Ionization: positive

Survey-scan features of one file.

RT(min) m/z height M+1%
0.23 186.970 2.4e2 -
0.71 432.853 1.8e2 -
0.71 416.875 1.7e2 -
0.74 604.784 7.3e2 22
0.74 572.830 7.0e2 40
0.74 442.872 6.9e2 36
0.74 702.784 3.0e2 53
0.74 556.851 2.1e2 57
0.74 606.804 2.1e2 -
0.74 200.973 1.7e2 -
0.74 458.846 2.0e3 27
0.74 474.824 2.0e3 12
0.74 344.867 1.4e3 7
0.74 588.806 1.2e3 28
0.74 328.892 7.9e2 21
0.74 718.766 4.0e2 46
0.74 478.820 2.5e2 -
0.74 414.876 2.2e2 40
0.74 218.909 2.1e2 -
0.74 216.949 2.1e2 -
0.74 462.844 2.1e2 -
0.74 734.746 1.9e2 -
0.74 312.916 1.8e2 -
0.74 398.901 1.7e2 -
0.75 198.931 1.5e3 -
0.75 110.001 1.0e3 -
0.75 125.981 9.2e2 -
0.75 200.936 5.6e2 -
0.75 199.939 5.0e2 -
0.75 112.006 4.1e2 -
0.75 239.964 3.0e2 -
0.75 128.020 1.8e2 -
0.75 215.922 1.7e2 -
0.76 214.906 1.9e3 -
0.76 182.959 8.0e2 -
0.76 223.986 6.6e2 -
0.76 111.010 4.3e2 -
0.76 184.960 3.1e2 -
0.76 183.962 2.8e2 -
0.76 224.989 2.6e2 -
0.76 225.986 2.4e2 -
0.76 146.165 2.0e2 -
0.76 151.035 1.8e2 -
0.77 350.827 3.8e2 -
0.77 724.726 2.3e2 -
0.79 320.861 1.5e3 -
0.79 534.782 5.8e2 -
0.79 450.821 4.8e2 -
0.79 552.757 4.6e2 -
0.79 536.786 2.5e2 -
0.79 452.823 2.0e2 -
0.80 122.923 8.1e2 -
0.80 404.825 2.5e2 -
0.82 139.913 1.5e3 -
0.82 240.862 1.1e3 -
0.82 141.912 2.9e2 -
0.82 242.862 2.8e2 -
0.83 341.813 6.5e2 -
0.83 505.750 4.9e2 -
0.83 404.800 4.4e2 -
0.83 590.730 2.6e2 -
0.83 568.740 2.0e2 -
0.83 792.638 2.0e2 -
0.83 467.787 1.8e2 -
0.83 489.776 1.8e2 -
0.83 507.749 1.8e2 -
0.84 142.975 1.6e2 -
0.85 104.101 8.5e2 -
0.85 130.048 2.8e2 -
0.85 148.059 2.2e2 -
0.86 219.025 1.8e2 -
0.88 455.112 3.0e2 17
0.90 545.014 2.1e2 -
0.91 381.069 2.7e3 23
0.91 543.126 1.5e3 23
0.91 365.101 3.1e2 18
0.91 444.060 1.7e2 -
0.91 482.027 1.6e2 -
0.91 644.080 1.6e2 -
0.92 263.013 4.8e2 11
0.92 513.962 2.3e2 -
0.95 308.086 5.6e2 20
0.96 277.030 2.6e2 -
0.98 396.051 2.9e2 32
0.98 818.118 1.9e2 -
0.98 476.003 1.8e2 34
0.98 116.070 1.7e2 -
0.98 196.044 1.7e2 -
0.98 337.086 1.6e2 -
1.17 324.967 3.6e2 -
1.17 231.973 2.9e2 16
1.18 236.953 1.7e2 -
1.18 326.966 1.7e2 -
1.30 118.085 3.1e2 5
1.41 184.984 2.8e2 -
1.41 141.958 2.4e2 -
1.41 186.977 1.6e2 -
1.44 308.083 1.6e3 -
1.44 310.086 1.9e2 18
1.45 309.091 3.4e2 -
1.47 140.995 1.7e2 -
1.52 143.958 4.6e2 -
1.58 493.971 2.5e2 22
1.61 254.987 5.8e2 15
1.61 213.961 5.8e2 -
1.61 215.957 3.0e2 -
1.62 211.963 1.6e2 17
1.66 256.973 4.3e2 -
1.66 326.966 1.6e2 -
1.67 228.965 2.3e2 -
1.78 332.131 3.2e2 -
1.84 182.080 2.1e2 -
1.85 215.978 1.7e2 13
2.00 132.099 5.2e2 -
2.09 115.964 2.8e2 -
2.10 100.507 2.0e2 -
2.13 243.931 6.6e2 10
2.15 241.933 1.8e2 -
2.16 141.996 1.4e3 -
2.16 340.921 1.0e3 14
2.16 240.462 4.0e2 -
2.16 401.923 3.8e2 12
2.16 292.939 3.5e2 -
2.16 339.930 2.2e2 -
2.16 336.925 2.0e2 19
2.16 163.991 1.8e2 -
2.16 197.929 1.7e2 -
2.16 231.478 1.6e2 -
2.16 338.922 1.8e3 -
2.16 384.930 1.3e3 12
2.16 381.923 6.8e2 -
2.16 382.930 5.2e2 31
2.16 112.014 5.1e2 -
2.16 142.358 5.0e2 -
2.16 143.009 3.7e2 -
2.16 142.769 3.6e2 -
2.16 142.867 3.2e2 -
2.16 144.006 3.2e2 -
2.16 124.982 2.8e2 -
2.16 239.463 2.8e2 -
2.16 241.461 2.3e2 -
2.16 479.929 1.9e2 -
2.16 472.929 1.8e2 -
2.16 142.526 1.8e2 -
2.16 215.463 1.7e2 22
2.16 294.935 1.6e2 -
2.16 142.622 1.6e2 -
2.16 388.925 1.6e2 -
2.17 142.295 3.1e2 -
2.17 377.930 2.8e2 -
2.17 374.904 2.1e2 -
2.17 247.926 2.0e2 -
2.19 145.955 2.7e2 -
2.28 146.062 2.2e2 -
2.33 226.065 1.1e3 -
2.33 209.043 2.8e2 -
2.34 227.073 1.7e2 -
2.36 210.072 2.5e2 -
2.36 193.000 1.8e2 -
2.37 145.957 1.6e2 16
2.39 145.955 1.7e2 -
2.43 186.968 1.7e2 -
2.49 166.083 7.5e2 14
2.49 120.079 4.7e2 12
2.49 241.049 3.1e2 -
2.52 142.992 1.6e2 -
2.58 384.112 3.4e2 21
2.60 158.961 1.8e2 -
2.60 186.968 1.7e2 -
2.64 220.117 1.8e2 -
2.85 353.071 5.2e2 12
2.85 319.134 4.4e2 15
2.85 335.108 2.9e2 -
2.85 191.021 2.0e2 -
2.85 135.101 1.9e2 -
2.85 314.179 1.6e2 -
2.86 350.063 2.7e2 -
2.90 287.998 2.0e2 -
2.92 288.001 2.3e2 -
2.92 246.973 1.8e2 -
3.00 117.960 1.7e2 15
3.05 477.978 7.4e2 17
3.14 188.068 5.9e2 -
3.14 205.096 3.6e2 18
3.22 277.163 3.2e2 -
3.32 550.034 4.5e2 -
3.32 252.106 4.4e2 14
3.32 414.160 4.3e2 20
3.32 202.125 3.4e2 17
3.32 552.032 2.7e2 28
3.32 234.097 1.8e2 -
3.32 548.032 1.6e2 31
3.33 369.110 2.5e2 24
3.34 504.985 7.1e2 27
3.34 130.064 5.2e2 13
3.34 207.057 4.8e2 17
3.42 249.085 2.7e2 -
3.68 741.223 1.7e3 36
3.68 595.165 5.9e2 31
3.68 440.146 2.2e2 26
